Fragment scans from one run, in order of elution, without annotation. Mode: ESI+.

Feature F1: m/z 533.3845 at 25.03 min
77.0395 4
117.0344 12
123.0390 4
145.0276 27
145.0452 4
146.0302 6
147.0324 4
149.0992 4
168.1457 5
177.0537 100
178.0583 12
183.0300 4
231.1371 6
238.0877 5
245.2330 4
262.2596 5
515.3957 4
522.8469 6

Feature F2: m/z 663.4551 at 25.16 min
57.0713 22
147.1153 10
173.1172 11
228.2043 11
229.0412 11
313.2657 13
383.1367 17
384.1421 12
439.2050 100
440.2085 30
495.2632 74
495.7841 11
496.2700 24
498.3009 9
553.3405 15
561.2408 11
607.3973 12
661.2775 10

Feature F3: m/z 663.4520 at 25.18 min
105.0713 12
136.9757 10
139.0362 14
152.0771 11
271.1547 11
327.0704 9
330.0833 11
383.1407 36
439.2003 82
440.2015 39
495.2668 100
496.2655 39
497.2841 22
551.3292 15
552.3297 15
607.3965 18
608.3985 17
663.4470 74

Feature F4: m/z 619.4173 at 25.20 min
109.1030 14
121.0989 6
129.0562 7
135.1182 5
137.1385 7
149.0623 6
151.0793 6
158.1081 6
164.0706 19
166.0830 5
187.1125 6
188.0092 5
322.1107 5
336.1228 100
337.0418 6
337.1269 30
407.7422 8
619.4186 70

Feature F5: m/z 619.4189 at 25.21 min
95.0861 17
137.0835 8
138.0902 11
151.0759 30
164.0709 21
166.0866 13
179.1076 9
187.0623 8
191.0940 9
213.0601 9
217.1245 9
238.0880 8
336.1239 100
336.2625 13
337.1235 24
338.1307 9
392.1882 10
619.4229 80

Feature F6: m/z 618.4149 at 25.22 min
85.0635 5
109.0991 5
137.0608 7
149.0584 7
151.0753 20
151.1110 4
164.0699 7
166.0839 6
175.1451 4
210.1723 4
315.2579 5
335.2590 4
336.1227 60
337.1259 11
338.1260 8
341.3130 4
600.4012 8
618.4152 100

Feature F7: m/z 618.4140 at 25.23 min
77.9021 5
137.0568 5
148.1221 5
149.0592 6
150.0911 5
151.0744 12
164.0700 5
188.0714 7
189.0775 5
193.1198 5
319.1145 5
335.2522 5
336.1243 74
337.1261 16
376.1680 5
600.5143 5
615.4864 5
618.4161 100

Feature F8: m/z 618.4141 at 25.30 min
149.0563 3
151.0749 16
163.1500 3
164.0700 16
188.0677 7
189.0760 6
197.1314 3
315.7974 3
318.1166 3
324.1192 4
335.1057 3
336.1223 92
336.1719 4
337.1253 12
533.2582 5
561.2505 11
593.2814 4
618.4156 100

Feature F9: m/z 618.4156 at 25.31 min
99.1164 3
149.0601 4
151.0745 15
164.0720 11
164.0932 4
166.0849 3
188.0721 4
191.1093 4
318.1100 5
324.1220 5
336.1228 79
337.1310 8
338.1326 7
475.2115 4
533.2588 7
561.2475 9
600.3913 3
618.4166 100

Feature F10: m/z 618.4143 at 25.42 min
151.0751 9
164.0716 6
336.1221 59
337.1258 10
446.2107 9
447.2173 16
461.1955 6
473.1966 7
474.2046 17
475.2122 21
487.2090 9
491.2043 7
501.2252 11
519.2045 10
533.2547 59
561.2490 100
593.2792 32
618.4160 88

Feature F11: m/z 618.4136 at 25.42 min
151.0754 10
164.0704 7
336.1228 50
337.1259 11
446.2108 8
447.2214 11
473.1953 10
474.2050 17
475.2133 18
487.2108 8
491.2106 5
501.2267 6
519.2031 6
533.2546 62
561.2508 100
589.2480 7
593.2774 29
618.4161 75

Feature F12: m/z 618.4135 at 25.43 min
151.0749 13
164.0701 8
336.1245 42
337.1265 12
445.2003 11
446.2132 10
447.2193 16
473.1941 7
474.2050 14
475.2123 14
487.2132 7
501.2287 7
519.2018 5
533.2543 57
561.2502 100
589.2474 6
593.2761 33
618.4154 92

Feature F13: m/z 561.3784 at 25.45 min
57.0691 10
67.0794 17
81.0555 11
81.0709 13
83.0808 10
84.0793 11
107.0812 10
109.1021 15
113.1053 12
118.0373 9
133.0852 8
145.0293 12
146.0315 11
147.1213 11
161.1334 8
176.1534 12
177.0537 100
561.3829 9

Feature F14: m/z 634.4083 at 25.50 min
111.0448 5
137.0608 8
188.0322 6
197.1748 5
200.0703 31
309.1267 7
318.1074 9
324.1238 5
336.1245 100
337.0411 5
337.1232 30
337.1643 11
338.1341 6
614.4012 7
616.3992 24
617.4070 20
632.3912 21
634.4151 21

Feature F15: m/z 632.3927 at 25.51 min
83.0844 5
90.0530 5
145.0976 5
150.1347 5
176.1498 4
200.0711 38
201.0710 8
229.2024 4
308.0956 5
334.1099 4
336.1219 100
337.1265 27
338.1311 4
432.3385 7
514.7528 5
616.3976 17
617.4061 10
632.3941 34

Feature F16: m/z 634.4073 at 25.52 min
101.0779 6
137.0562 5
140.0125 5
162.0570 6
200.0744 5
201.0771 9
269.0954 6
308.1254 6
318.1168 6
321.1009 6
336.1225 100
336.1659 8
337.1276 25
598.3867 7
616.4000 20
617.4082 8
632.3984 28
634.4089 33

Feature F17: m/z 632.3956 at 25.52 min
137.0603 8
149.0578 6
162.0773 5
200.0694 43
201.0701 5
221.1833 6
308.1203 7
318.1188 6
335.1088 5
336.1238 100
337.1265 31
337.2736 5
392.1816 5
514.7540 6
587.5335 6
616.3965 19
617.4037 10
632.3943 58

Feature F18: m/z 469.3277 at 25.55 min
68.0604 7
81.0695 5
85.0988 5
95.0861 6
97.0267 6
111.0462 6
153.1286 6
187.0364 100
211.2082 7
245.0485 5
283.1763 5
290.1789 5
302.0942 5
306.2853 5
412.3352 5
414.7368 6
452.4452 5
469.3275 85

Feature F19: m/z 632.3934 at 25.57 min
99.0444 3
137.1338 3
164.0714 4
200.0708 20
201.0722 7
308.1302 4
309.1342 3
318.1101 5
319.1099 4
336.1233 100
337.1284 17
338.1349 4
485.5471 3
614.3873 2
615.3881 2
616.4026 7
617.3938 5
632.3956 37

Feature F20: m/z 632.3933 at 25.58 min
52.0782 3
95.0551 3
119.0847 3
137.0613 7
176.0671 2
200.0716 22
201.0723 3
308.1281 4
309.1290 4
318.1155 2
319.1247 4
320.0986 2
336.1231 100
337.1284 19
338.1271 3
616.4004 7
617.3983 4
632.3927 28

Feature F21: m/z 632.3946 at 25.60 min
75.0258 2
97.0966 2
137.0609 3
185.1320 2
200.0710 22
201.0766 4
252.1058 2
308.1332 4
318.1125 2
335.6779 2
335.8017 2
336.1234 100
337.1247 22
338.1283 3
338.1492 3
616.3998 11
617.4218 3
632.3934 30

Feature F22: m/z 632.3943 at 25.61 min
81.0683 2
137.0584 6
164.0700 3
188.0701 3
200.0705 29
201.0770 3
218.1236 3
294.0758 5
308.1292 6
318.1107 3
324.1250 3
336.1239 100
336.1883 3
337.1259 9
338.1295 3
350.2283 2
616.3979 7
632.3966 37

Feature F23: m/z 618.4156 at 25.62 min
95.0826 4
135.0798 4
138.8938 4
149.0576 4
151.0748 10
164.0688 8
291.1133 4
308.1306 5
336.1230 88
337.1260 15
459.1809 4
475.2124 6
501.2331 4
533.2557 6
561.2424 8
593.2802 5
600.4020 5
618.4183 100

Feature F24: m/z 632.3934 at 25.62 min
55.0571 2
57.8965 2
81.0683 2
137.0583 9
200.0710 17
201.0734 7
213.1082 3
308.1256 3
318.1126 2
321.1026 2
336.0832 3
336.1233 100
337.1260 15
338.1268 2
376.1544 3
598.3857 3
616.4039 11
632.3959 42

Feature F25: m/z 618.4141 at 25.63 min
69.0700 3
83.0909 3
121.0666 4
135.1146 3
151.0733 9
164.0704 14
188.0716 4
317.2383 3
318.1149 7
336.1238 89
337.1266 8
474.2110 3
501.2320 3
533.2572 4
561.2572 7
593.2657 3
600.3993 5
618.4165 100

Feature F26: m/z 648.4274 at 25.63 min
88.1148 7
166.0886 5
280.0990 5
289.1056 7
309.2823 5
322.1072 11
334.1088 100
335.1115 15
335.1645 5
336.0605 6
336.1238 16
337.1227 8
448.3476 5
547.4739 5
586.3787 5
616.3966 9
617.4039 5
648.4276 45

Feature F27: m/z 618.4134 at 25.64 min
69.0719 3
111.0429 4
121.1018 3
137.0643 4
151.0760 4
164.0703 7
177.1626 3
291.0981 4
324.1228 4
336.1228 65
337.1252 13
475.2108 3
533.2527 4
561.2555 8
561.2973 3
593.2808 5
600.4056 4
618.4171 100

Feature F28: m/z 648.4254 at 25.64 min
75.0641 9
163.1586 10
219.1752 11
281.1541 9
297.7649 8
322.0990 8
323.1103 8
334.1083 100
335.1147 13
335.2610 8
336.1197 25
337.1295 15
338.1370 7
339.1558 11
477.7953 8
616.4069 20
617.3991 14
648.4273 44

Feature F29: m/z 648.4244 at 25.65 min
118.0664 6
135.0888 6
137.1362 7
166.0853 6
167.0820 5
215.1249 5
325.1134 7
334.1053 100
335.1071 17
336.1113 5
336.1324 5
337.1215 9
366.1326 9
440.2428 4
537.3864 5
616.4162 8
617.5042 5
648.4304 52

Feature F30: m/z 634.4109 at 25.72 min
81.0684 6
83.0887 6
109.1013 8
121.0996 7
139.1108 6
200.0706 18
268.0896 10
318.1095 8
324.1206 7
336.1223 100
336.1619 6
337.1234 30
338.1295 8
375.1617 7
559.3196 6
616.3964 10
632.3984 14
634.4094 28

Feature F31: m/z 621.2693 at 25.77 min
336.1261 7
337.1255 11
446.2129 10
447.2190 7
474.2065 11
475.2151 16
476.2131 6
505.2686 6
533.2593 30
534.2573 7
561.2500 76
562.2574 30
563.2603 7
593.2841 18
594.2876 5
619.3741 6
619.4220 18
621.2708 100

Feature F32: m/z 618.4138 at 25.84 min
95.0851 5
161.0610 4
200.0732 7
308.1278 4
318.1130 4
336.1215 43
337.1251 16
447.2158 9
461.1913 4
474.2045 11
475.2104 10
501.2186 4
533.2537 16
561.2484 100
562.2488 5
589.2518 4
593.2820 9
618.4195 43

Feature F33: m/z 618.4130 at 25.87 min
95.0852 11
105.0676 4
109.0990 8
200.0717 8
318.1113 6
324.1188 5
336.1223 51
337.1256 11
447.2185 5
474.2087 17
475.2162 16
487.2176 4
501.2322 7
533.2543 21
561.2501 100
593.2751 10
599.5047 5
618.4141 62

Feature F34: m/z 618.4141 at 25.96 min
69.0712 6
81.0710 7
85.0641 8
93.0685 7
95.0849 19
107.0836 13
109.1027 9
135.1158 11
163.1496 8
164.0696 6
176.0722 6
261.2214 8
319.1134 7
336.1219 100
337.1284 23
339.2902 8
600.4006 6
618.4167 84

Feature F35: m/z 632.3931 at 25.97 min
83.0995 8
112.9984 7
164.0757 6
169.0419 8
200.0745 27
221.1371 10
263.0692 6
291.1289 6
325.1266 6
336.1239 100
337.1255 19
338.1251 11
475.3183 6
513.7236 8
521.4178 8
616.3921 10
630.4551 10
632.3917 40

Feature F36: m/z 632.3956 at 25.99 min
81.0705 8
105.0674 7
107.0851 10
109.0987 7
137.0579 13
165.0916 7
200.0714 8
200.1316 10
202.0736 9
213.0721 7
277.1803 8
309.1411 6
319.1194 8
336.1235 100
337.1267 36
338.1280 7
506.7397 7
632.3961 67

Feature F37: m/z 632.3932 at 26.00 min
69.0712 4
83.0856 4
97.0653 8
137.0565 4
151.0776 4
167.1440 5
168.0776 4
200.0695 13
201.0777 6
225.2390 3
249.1825 3
318.1108 5
324.1235 4
336.1219 100
337.1224 22
374.1932 3
630.4579 4
632.3976 41

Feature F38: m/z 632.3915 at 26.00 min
69.0444 3
133.0999 4
137.0579 5
141.1298 4
147.1188 3
161.0591 4
200.0705 21
201.0713 6
296.1259 4
308.1321 4
318.1107 5
332.2206 3
336.1241 100
336.2172 3
336.2550 5
337.1243 15
338.1265 3
632.3955 52

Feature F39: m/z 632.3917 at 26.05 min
111.0791 3
113.0603 3
137.0606 5
144.1139 3
164.0709 3
165.1418 3
166.0651 3
200.0702 26
201.0748 6
308.1281 3
318.1158 4
325.1324 3
336.1220 100
337.1280 18
339.1425 3
602.0715 3
614.3826 5
632.3967 37

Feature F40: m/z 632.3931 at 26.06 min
87.0805 2
95.0858 2
131.1162 2
137.0580 7
145.1002 2
149.0615 3
164.0694 3
200.0695 24
201.0719 3
318.1137 4
323.1213 2
334.0989 2
336.1226 100
337.1301 17
338.1315 3
519.3983 2
615.3827 3
632.3937 44

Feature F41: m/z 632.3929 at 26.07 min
45.0349 2
71.0844 2
89.0603 2
95.0490 3
95.0870 3
139.1093 3
200.0705 30
201.0744 3
202.0772 3
290.1202 3
308.1279 5
318.1084 3
322.1155 2
336.1229 100
336.2271 2
337.1271 14
615.3845 2
632.3948 41

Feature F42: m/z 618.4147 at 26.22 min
69.0702 7
95.0861 16
97.1019 9
99.0828 6
109.0985 7
135.1181 7
137.0586 8
145.0291 20
163.1487 6
177.0538 100
178.0566 16
200.0702 9
261.2201 7
279.2310 6
336.1217 83
337.1250 23
600.4001 6
618.4170 76

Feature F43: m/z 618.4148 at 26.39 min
55.0549 5
69.0711 4
83.0863 4
95.0863 11
109.0991 7
121.1002 5
123.1152 7
135.1167 6
147.1169 4
189.1633 4
200.0697 6
261.2237 8
308.1280 4
336.1223 88
337.1270 12
600.4094 4
616.5048 6
618.4170 100

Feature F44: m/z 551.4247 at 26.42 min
57.0696 25
85.1004 13
92.0623 13
109.1016 31
119.0840 34
121.0997 24
133.1158 13
135.1151 20
135.1307 13
145.1017 20
148.1187 12
172.1172 19
173.1313 13
191.1413 13
201.1292 14
222.1366 15
237.1610 21
551.4253 100

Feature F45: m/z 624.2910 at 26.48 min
123.1254 15
124.1221 16
422.2473 23
459.2195 20
476.2255 18
485.2253 17
486.2011 33
504.2580 15
535.2675 16
536.2788 18
545.2537 100
546.2610 72
547.2626 24
573.2527 55
574.2535 20
591.2625 16
605.2820 43
624.2882 77

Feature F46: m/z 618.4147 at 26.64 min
81.0687 3
95.0841 4
97.0996 4
121.0986 3
135.1187 6
145.0298 10
147.1161 6
177.0538 28
187.1518 4
200.0701 8
290.1165 3
308.1256 7
318.1107 7
336.1230 87
337.1248 19
601.4059 6
616.5004 12
618.4174 100

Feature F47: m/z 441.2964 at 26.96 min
55.0536 11
67.0536 12
71.0842 12
87.0406 11
88.9104 20
91.9989 16
97.0993 20
103.0203 11
133.0856 13
138.1276 12
152.1612 14
219.2136 12
241.8870 11
261.1291 11
268.1777 10
418.1225 11
423.3983 11
441.3013 100

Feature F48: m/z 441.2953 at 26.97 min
71.0867 9
72.0511 9
81.0724 22
106.0828 12
145.0612 14
149.1292 11
171.1207 10
202.1043 9
205.2017 16
225.1667 10
231.2090 10
240.2443 10
241.8571 12
297.2036 9
304.1626 10
315.1504 13
394.3407 10
441.3004 100

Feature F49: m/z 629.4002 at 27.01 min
73.0470 32
105.0705 10
133.0842 19
155.0847 16
162.1365 10
223.0638 11
224.0679 16
267.0004 16
267.9980 12
316.0933 9
355.0703 12
371.1028 21
372.1084 11
373.0970 10
413.2893 9
514.2424 11
549.2399 9
629.4072 100

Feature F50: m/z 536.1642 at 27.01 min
73.0455 52
147.0659 31
148.0660 14
149.0448 36
167.0544 19
225.0419 9
265.0178 18
281.0519 100
282.0502 12
299.0618 70
300.0683 9
326.9689 19
341.0123 9
415.0344 19
416.0373 11
503.1082 27
504.1106 14
505.1111 19

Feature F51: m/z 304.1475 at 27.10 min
117.0589 4
120.0805 4
167.0665 3
168.0681 3
180.0792 3
186.0668 6
193.0770 15
194.0851 4
200.0830 4
201.0870 6
207.0886 5
215.0867 6
215.1076 4
237.1193 100
238.1230 5
244.1264 12
258.1241 16
274.1354 8

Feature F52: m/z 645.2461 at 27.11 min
111.0467 9
113.1237 13
119.0845 7
134.9850 10
175.1513 8
225.1311 10
244.2319 14
289.2505 7
334.1086 10
349.2366 7
375.2869 9
443.2029 11
459.2748 8
475.2103 8
475.2621 8
483.3511 8
627.4744 15
645.2498 100

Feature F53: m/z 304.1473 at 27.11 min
154.0635 3
180.0783 5
186.0708 5
193.0771 5
200.0835 16
201.0897 12
207.0795 3
208.0998 4
211.0837 2
214.0782 4
215.1073 4
235.0393 2
237.1193 100
238.1217 8
244.1283 23
258.1222 8
260.1389 7
274.1418 7

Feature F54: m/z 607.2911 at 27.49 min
146.0155 10
161.9707 8
332.9347 9
347.7631 9
370.1513 11
393.1969 15
459.2186 14
460.2282 11
461.2270 24
503.2504 10
505.2171 13
522.2493 9
547.2735 50
548.2742 15
549.2900 9
575.4658 11
589.6193 13
607.2977 100

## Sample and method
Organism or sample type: Nepenthes x ventrata
MS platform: Bruker Daltonics maXis series
Time: 72 h
Extract: polar (methanol buffer)
Treatment: untreated (no prey)
Material: pitcher tissue
Method: concentrated injection, positive mode
Dataset: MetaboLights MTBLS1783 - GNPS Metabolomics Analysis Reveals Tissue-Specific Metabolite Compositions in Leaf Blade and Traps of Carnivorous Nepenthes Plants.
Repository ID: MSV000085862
